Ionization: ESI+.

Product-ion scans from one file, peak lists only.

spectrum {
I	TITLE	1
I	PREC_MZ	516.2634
70.066, 100%
71.069, 3%
102.056, 3%
110.072, 5%
120.081, 24%
131.082, 9%
}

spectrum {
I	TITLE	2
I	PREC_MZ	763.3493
57.071, 14%
70.066, 100%
71.069, 3%
72.081, 37%
74.061, 3%
84.045, 5%
84.082, 39%
89.061, 14%
102.056, 3%
102.129, 4%
110.072, 5%
116.072, 7%
120.081, 24%
129.104, 14%
131.082, 9%
}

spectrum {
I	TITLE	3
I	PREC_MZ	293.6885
57.071, 13%
70.066, 100%
71.069, 3%
84.045, 6%
84.081, 41%
87.051, 3%
102.056, 3%
110.072, 5%
120.082, 22%
129.103, 14%
131.082, 6%
}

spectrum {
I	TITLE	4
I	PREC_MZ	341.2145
57.071, 13%
70.066, 100%
71.069, 3%
84.045, 6%
84.081, 41%
102.056, 3%
102.128, 4%
110.072, 5%
116.072, 7%
120.082, 22%
129.103, 14%
143.119, 3%
}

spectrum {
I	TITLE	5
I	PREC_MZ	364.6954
84.960, 69%
86.097, 100%
87.100, 3%
188.072, 2%
}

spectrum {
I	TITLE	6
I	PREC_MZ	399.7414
70.066, 100%
71.069, 3%
102.056, 3%
120.082, 22%
131.082, 6%
}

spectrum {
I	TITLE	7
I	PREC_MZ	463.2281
57.071, 13%
70.066, 100%
71.069, 3%
72.081, 38%
84.045, 6%
84.081, 41%
84.960, 97%
87.051, 3%
89.060, 15%
102.056, 3%
102.128, 4%
110.072, 5%
116.072, 7%
120.082, 22%
129.103, 14%
133.087, 7%
143.119, 3%
}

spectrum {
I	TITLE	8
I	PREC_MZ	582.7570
57.071, 9%
70.066, 71%
72.081, 27%
74.061, 2%
84.045, 4%
84.081, 29%
84.960, 69%
86.097, 100%
87.100, 3%
89.060, 10%
102.128, 3%
110.072, 4%
116.072, 5%
120.082, 16%
129.103, 10%
133.087, 5%
143.119, 2%
188.072, 2%
}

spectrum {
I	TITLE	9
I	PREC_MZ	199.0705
57.071, 12%
60.046, 3%
70.066, 87%
72.081, 39%
84.045, 6%
84.081, 42%
84.960, 100%
89.061, 17%
102.056, 3%
102.128, 4%
110.072, 5%
120.082, 19%
129.103, 15%
133.087, 9%
143.119, 3%
146.061, 3%
147.093, 16%
188.072, 4%
}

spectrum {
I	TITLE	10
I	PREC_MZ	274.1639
57.071, 11%
60.046, 2%
84.045, 6%
84.081, 43%
84.960, 100%
87.052, 2%
102.128, 4%
129.103, 15%
143.119, 3%
}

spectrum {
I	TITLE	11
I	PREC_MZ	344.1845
57.071, 13%
60.046, 3%
70.066, 100%
71.069, 3%
74.061, 3%
84.045, 5%
84.081, 48%
87.052, 3%
102.056, 3%
110.072, 6%
129.103, 19%
146.061, 4%
147.093, 19%
155.068, 6%
156.077, 2%
159.092, 2%
188.072, 4%
}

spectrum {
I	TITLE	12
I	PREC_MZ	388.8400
57.071, 12%
60.046, 2%
70.066, 100%
71.069, 3%
84.045, 5%
84.081, 46%
87.052, 3%
102.056, 3%
110.072, 5%
120.082, 24%
129.103, 15%
130.066, 2%
143.119, 3%
147.093, 13%
155.069, 5%
188.073, 4%
}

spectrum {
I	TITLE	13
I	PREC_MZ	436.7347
57.071, 12%
70.066, 87%
72.081, 39%
84.045, 6%
84.081, 42%
84.960, 100%
89.061, 17%
102.056, 3%
102.128, 4%
110.072, 5%
116.071, 5%
120.082, 19%
129.103, 15%
133.087, 9%
143.119, 3%
147.093, 16%
155.068, 5%
188.072, 4%
}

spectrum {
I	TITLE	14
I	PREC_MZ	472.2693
60.046, 5%
84.045, 100%
87.052, 3%
116.071, 12%
130.066, 3%
146.061, 7%
147.093, 34%
155.068, 10%
156.077, 4%
185.093, 2%
188.072, 8%
201.069, 2%
215.140, 2%
}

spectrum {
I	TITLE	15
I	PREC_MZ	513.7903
57.071, 11%
70.066, 94%
71.069, 3%
72.081, 40%
84.045, 5%
84.081, 43%
84.960, 100%
89.060, 16%
102.056, 3%
102.128, 4%
110.072, 5%
116.071, 6%
129.103, 15%
133.087, 8%
143.119, 3%
147.093, 12%
155.069, 3%
188.073, 4%
}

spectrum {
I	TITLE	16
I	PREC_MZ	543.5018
60.046, 3%
84.081, 42%
84.960, 100%
87.052, 2%
143.119, 3%
147.093, 16%
155.068, 5%
188.072, 4%
}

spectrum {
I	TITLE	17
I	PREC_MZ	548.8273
84.045, 3%
84.081, 28%
84.960, 65%
86.097, 100%
87.100, 3%
89.060, 10%
102.128, 3%
133.087, 5%
143.119, 2%
147.093, 8%
155.069, 2%
188.073, 2%
}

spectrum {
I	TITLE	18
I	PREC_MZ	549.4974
60.046, 2%
84.045, 5%
84.081, 43%
84.960, 100%
87.052, 2%
110.072, 5%
116.071, 6%
129.103, 15%
143.119, 3%
146.061, 2%
147.093, 12%
155.069, 3%
188.073, 4%
}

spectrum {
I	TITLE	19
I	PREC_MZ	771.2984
60.046, 5%
84.045, 14%
84.081, 100%
87.052, 6%
130.066, 5%
143.119, 7%
147.093, 27%
155.069, 8%
159.092, 4%
185.096, 4%
188.073, 8%
215.140, 3%
}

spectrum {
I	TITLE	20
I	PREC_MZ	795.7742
84.081, 25%
86.097, 100%
87.100, 3%
146.061, 2%
147.093, 10%
155.068, 3%
188.072, 2%
}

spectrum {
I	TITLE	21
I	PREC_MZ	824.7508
57.071, 12%
60.046, 3%
84.045, 5%
84.081, 42%
84.960, 100%
87.052, 2%
102.056, 3%
110.072, 5%
116.071, 5%
120.082, 19%
129.103, 15%
133.087, 9%
143.119, 3%
147.093, 16%
155.068, 5%
188.072, 4%
283.263, 2%
}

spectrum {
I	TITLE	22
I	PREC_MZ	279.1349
60.046, 5%
84.081, 100%
87.051, 5%
110.072, 11%
120.082, 42%
129.103, 36%
130.067, 4%
143.119, 8%
146.061, 10%
147.093, 38%
155.072, 3%
156.078, 9%
159.092, 5%
166.087, 4%
188.073, 9%
201.068, 3%
}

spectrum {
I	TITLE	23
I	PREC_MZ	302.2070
57.071, 12%
60.046, 2%
70.066, 85%
84.045, 5%
84.081, 42%
84.960, 100%
110.072, 5%
116.072, 6%
120.082, 18%
129.103, 15%
143.119, 3%
146.061, 4%
147.093, 16%
156.078, 4%
188.073, 4%
}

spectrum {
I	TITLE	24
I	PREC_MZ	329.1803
57.071, 15%
60.046, 2%
70.066, 100%
84.045, 56%
87.051, 2%
110.072, 6%
129.103, 18%
147.093, 19%
156.078, 5%
159.092, 2%
188.073, 4%
}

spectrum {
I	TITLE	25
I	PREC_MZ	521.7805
84.045, 3%
84.081, 21%
84.960, 51%
86.097, 100%
87.100, 3%
110.072, 2%
116.072, 3%
129.103, 8%
133.087, 5%
136.077, 4%
146.061, 2%
147.093, 8%
}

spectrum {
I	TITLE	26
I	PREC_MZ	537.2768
60.046, 2%
70.066, 100%
74.061, 4%
84.045, 56%
102.056, 2%
110.072, 6%
116.072, 7%
120.082, 21%
129.103, 20%
136.077, 10%
143.119, 4%
147.093, 19%
156.078, 2%
188.073, 4%
}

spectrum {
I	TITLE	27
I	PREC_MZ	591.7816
69.071, 3%
72.081, 20%
84.045, 3%
84.081, 21%
84.960, 51%
86.097, 100%
87.100, 3%
89.060, 8%
110.072, 2%
116.072, 3%
129.103, 8%
133.087, 5%
136.077, 4%
146.061, 2%
147.093, 8%
}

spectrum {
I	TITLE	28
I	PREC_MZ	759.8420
69.071, 3%
84.960, 51%
86.097, 100%
87.100, 3%
89.060, 8%
133.087, 5%
136.077, 4%
146.061, 2%
147.093, 8%
}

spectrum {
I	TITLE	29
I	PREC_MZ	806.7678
60.046, 5%
84.045, 12%
84.081, 100%
87.051, 5%
129.103, 40%
146.061, 10%
147.093, 38%
155.072, 3%
156.078, 5%
157.091, 4%
159.092, 5%
166.087, 4%
188.073, 9%
201.068, 3%
773.789, 5%
774.278, 2%
795.798, 58%
}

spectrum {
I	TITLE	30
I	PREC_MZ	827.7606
57.071, 6%
70.066, 43%
72.081, 20%
84.045, 3%
84.081, 21%
84.960, 51%
86.097, 100%
87.100, 3%
89.060, 8%
102.128, 2%
110.072, 2%
116.072, 3%
120.082, 9%
129.103, 9%
133.087, 5%
146.061, 2%
147.093, 8%
795.798, 12%
}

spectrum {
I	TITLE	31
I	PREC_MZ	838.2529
84.045, 3%
84.081, 21%
84.960, 51%
86.097, 100%
87.100, 3%
89.060, 8%
102.128, 2%
129.103, 9%
133.087, 5%
146.061, 2%
147.093, 8%
795.798, 12%
}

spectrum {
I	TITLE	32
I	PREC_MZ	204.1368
69.071, 4%
70.066, 35%
84.081, 17%
86.097, 100%
87.100, 3%
89.060, 7%
110.072, 2%
116.072, 3%
129.103, 6%
136.077, 5%
}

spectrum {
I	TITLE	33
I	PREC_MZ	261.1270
70.066, 100%
74.061, 5%
84.081, 40%
110.072, 5%
116.071, 8%
129.103, 14%
130.065, 3%
136.077, 14%
146.061, 4%
156.079, 2%
159.092, 2%
188.072, 5%
}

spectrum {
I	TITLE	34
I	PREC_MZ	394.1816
69.070, 4%
84.961, 41%
86.097, 100%
87.100, 3%
116.071, 3%
136.077, 5%
}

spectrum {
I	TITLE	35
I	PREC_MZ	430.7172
69.070, 4%
70.066, 35%
84.081, 14%
84.961, 41%
86.097, 100%
87.100, 3%
116.071, 3%
120.082, 7%
129.103, 5%
136.077, 5%
147.093, 4%
}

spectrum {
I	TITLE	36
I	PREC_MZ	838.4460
57.071, 4%
69.070, 4%
70.066, 35%
72.081, 17%
84.081, 14%
84.961, 41%
86.097, 100%
87.100, 3%
89.060, 7%
116.071, 3%
120.082, 7%
129.103, 6%
133.087, 4%
136.077, 5%
147.093, 4%
780.322, 3%
796.301, 4%
796.799, 5%
}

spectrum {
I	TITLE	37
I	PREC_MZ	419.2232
69.070, 4%
70.066, 35%
84.081, 14%
84.961, 41%
86.097, 100%
87.100, 3%
116.071, 3%
129.103, 6%
136.077, 5%
}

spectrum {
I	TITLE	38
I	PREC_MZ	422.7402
57.071, 4%
69.070, 4%
70.066, 35%
84.081, 14%
84.961, 41%
86.097, 100%
87.100, 3%
116.071, 3%
120.082, 7%
129.103, 5%
133.087, 4%
136.077, 5%
147.093, 4%
}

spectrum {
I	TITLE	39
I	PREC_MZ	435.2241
84.045, 16%
84.961, 41%
86.097, 100%
87.100, 3%
129.103, 6%
136.077, 5%
147.093, 4%
}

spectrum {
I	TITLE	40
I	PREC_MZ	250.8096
57.071, 51%
89.060, 100%
97.970, 94%
102.128, 26%
133.087, 22%
}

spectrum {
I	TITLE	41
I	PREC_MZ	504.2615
70.066, 100%
84.045, 5%
84.081, 40%
110.072, 5%
116.071, 8%
136.077, 14%
143.119, 3%
147.093, 11%
}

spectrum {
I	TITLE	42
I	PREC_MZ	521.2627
70.066, 100%
146.061, 4%
}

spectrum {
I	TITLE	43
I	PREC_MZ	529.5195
69.070, 4%
70.066, 35%
72.081, 17%
84.961, 41%
86.097, 100%
87.100, 3%
89.060, 7%
116.071, 3%
136.077, 5%
}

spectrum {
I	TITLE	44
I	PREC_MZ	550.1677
84.960, 45%
86.097, 100%
87.100, 3%
133.086, 4%
147.093, 6%
}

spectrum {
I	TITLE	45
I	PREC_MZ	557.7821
69.070, 4%
72.081, 17%
84.961, 41%
86.097, 100%
87.100, 3%
89.060, 7%
116.071, 3%
133.087, 4%
136.077, 5%
147.093, 4%
}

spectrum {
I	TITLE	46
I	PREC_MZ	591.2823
86.097, 100%
87.100, 3%
136.077, 5%
147.093, 4%
}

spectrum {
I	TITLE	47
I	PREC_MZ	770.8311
57.071, 5%
69.071, 4%
70.066, 35%
72.081, 17%
84.081, 17%
84.960, 45%
86.097, 100%
87.100, 3%
89.060, 7%
110.072, 2%
116.072, 3%
120.082, 8%
129.103, 6%
133.086, 4%
136.077, 5%
147.093, 6%
}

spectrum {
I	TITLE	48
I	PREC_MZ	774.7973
69.071, 4%
84.081, 17%
86.097, 100%
87.100, 3%
136.077, 5%
147.093, 6%
}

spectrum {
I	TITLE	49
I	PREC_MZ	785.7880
69.070, 4%
70.066, 35%
84.081, 14%
84.961, 41%
86.097, 100%
87.100, 3%
116.071, 3%
120.082, 7%
129.103, 5%
136.077, 5%
}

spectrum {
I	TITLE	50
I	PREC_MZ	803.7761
69.070, 4%
72.081, 17%
84.081, 14%
84.961, 41%
86.097, 100%
87.100, 3%
89.060, 7%
116.071, 3%
129.103, 6%
133.087, 4%
136.077, 5%
147.093, 4%
}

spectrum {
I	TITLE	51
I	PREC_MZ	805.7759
72.081, 17%
84.081, 17%
84.960, 45%
86.097, 100%
87.100, 3%
89.060, 7%
110.072, 2%
116.072, 3%
129.103, 7%
133.086, 4%
147.093, 6%
795.800, 3%
796.299, 6%
796.800, 6%
}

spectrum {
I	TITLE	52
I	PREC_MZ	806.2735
72.081, 17%
84.081, 17%
84.960, 45%
86.097, 100%
87.100, 3%
89.060, 7%
110.072, 2%
116.072, 3%
129.103, 7%
133.086, 4%
147.093, 6%
795.800, 3%
796.299, 6%
796.800, 6%
}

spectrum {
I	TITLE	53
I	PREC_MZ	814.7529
72.081, 17%
84.081, 17%
84.960, 45%
86.097, 100%
87.100, 3%
89.060, 7%
110.072, 2%
116.072, 3%
129.103, 6%
133.086, 4%
136.077, 5%
147.093, 6%
795.800, 3%
}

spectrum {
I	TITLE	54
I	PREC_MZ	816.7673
84.081, 17%
84.960, 45%
86.097, 100%
87.100, 3%
89.060, 7%
133.086, 4%
147.093, 6%
795.800, 3%
}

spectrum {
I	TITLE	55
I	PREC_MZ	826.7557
84.960, 45%
86.097, 100%
87.100, 3%
89.060, 7%
133.086, 4%
136.077, 5%
147.093, 6%
795.800, 3%
796.299, 6%
796.800, 6%
}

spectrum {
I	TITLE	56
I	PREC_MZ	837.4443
69.070, 4%
70.066, 35%
72.081, 17%
84.081, 14%
84.961, 41%
86.097, 100%
87.100, 3%
89.060, 7%
116.071, 3%
120.082, 7%
129.103, 6%
133.087, 4%
136.077, 5%
780.322, 2%
}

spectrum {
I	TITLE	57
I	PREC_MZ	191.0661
69.070, 4%
70.066, 39%
72.081, 19%
84.960, 43%
86.097, 100%
87.100, 3%
89.060, 8%
116.071, 3%
120.082, 7%
136.077, 5%
}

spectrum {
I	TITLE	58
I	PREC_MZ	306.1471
86.097, 100%
87.100, 3%
116.071, 3%
136.077, 5%
}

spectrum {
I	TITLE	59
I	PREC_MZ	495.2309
70.066, 100%
74.061, 5%
84.045, 42%
87.100, 8%
110.072, 4%
116.071, 7%
129.103, 16%
136.077, 12%
188.073, 4%
}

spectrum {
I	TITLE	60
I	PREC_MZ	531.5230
57.071, 7%
70.066, 91%
72.081, 44%
84.045, 4%
84.081, 34%
84.960, 100%
89.060, 20%
102.128, 5%
110.072, 4%
116.071, 7%
120.082, 17%
129.103, 12%
133.087, 8%
143.119, 3%
146.061, 3%
147.093, 5%
188.073, 4%
}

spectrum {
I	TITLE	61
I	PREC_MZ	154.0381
69.070, 3%
70.066, 42%
84.081, 15%
84.960, 48%
86.097, 100%
87.100, 3%
89.060, 9%
116.072, 3%
120.082, 8%
129.103, 6%
136.077, 4%
}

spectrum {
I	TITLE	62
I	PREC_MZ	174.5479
57.071, 7%
70.066, 89%
74.061, 4%
84.045, 4%
84.960, 100%
89.060, 19%
102.128, 5%
110.072, 4%
116.072, 6%
129.103, 12%
133.087, 9%
}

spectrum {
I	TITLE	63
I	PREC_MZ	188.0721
69.070, 3%
70.066, 42%
72.081, 21%
84.960, 48%
86.097, 100%
87.100, 3%
89.060, 9%
102.128, 2%
116.072, 3%
120.082, 8%
133.087, 4%
136.077, 4%
}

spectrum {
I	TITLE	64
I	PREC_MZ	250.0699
69.070, 8%
70.066, 100%
74.061, 5%
87.100, 7%
89.060, 22%
102.128, 6%
116.072, 6%
133.087, 10%
137.024, 2%
}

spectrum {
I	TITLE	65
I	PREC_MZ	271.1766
70.066, 100%
74.061, 4%
89.060, 22%
102.128, 6%
116.072, 7%
133.087, 11%
137.024, 3%
}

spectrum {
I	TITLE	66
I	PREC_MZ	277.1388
69.070, 3%
70.066, 42%
84.081, 15%
84.960, 48%
86.097, 100%
87.100, 3%
89.060, 9%
102.128, 2%
116.072, 3%
129.103, 6%
133.087, 4%
136.077, 4%
}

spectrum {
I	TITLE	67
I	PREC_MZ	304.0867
69.070, 3%
70.066, 42%
84.081, 15%
86.097, 100%
87.100, 3%
89.060, 9%
102.128, 2%
116.072, 3%
129.103, 6%
136.077, 4%
}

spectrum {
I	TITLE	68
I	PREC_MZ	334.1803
72.081, 100%
74.061, 8%
110.072, 9%
116.072, 14%
120.082, 35%
121.080, 3%
143.119, 5%
}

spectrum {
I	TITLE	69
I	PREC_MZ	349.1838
56.051, 5%
74.061, 46%
97.969, 13%
116.072, 77%
136.077, 100%
173.127, 11%
}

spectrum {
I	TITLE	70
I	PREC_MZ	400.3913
57.071, 4%
69.071, 3%
70.066, 44%
84.081, 15%
84.960, 51%
86.097, 100%
87.100, 3%
89.060, 10%
102.128, 3%
110.072, 2%
116.072, 3%
129.103, 6%
133.087, 5%
136.077, 4%
}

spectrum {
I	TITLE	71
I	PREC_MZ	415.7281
69.070, 3%
70.066, 42%
86.097, 100%
87.100, 3%
89.060, 9%
136.077, 4%
}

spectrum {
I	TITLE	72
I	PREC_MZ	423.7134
69.071, 7%
70.066, 86%
74.061, 4%
84.960, 100%
89.060, 19%
102.128, 5%
132.101, 3%
133.087, 10%
137.024, 2%
}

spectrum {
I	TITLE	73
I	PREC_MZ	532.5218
56.051, 2%
89.060, 100%
97.969, 5%
102.128, 26%
132.101, 14%
133.087, 51%
137.024, 11%
201.125, 3%
}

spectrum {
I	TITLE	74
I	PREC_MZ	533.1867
70.066, 100%
74.061, 4%
84.045, 4%
110.072, 5%
116.072, 7%
120.082, 19%
129.103, 14%
}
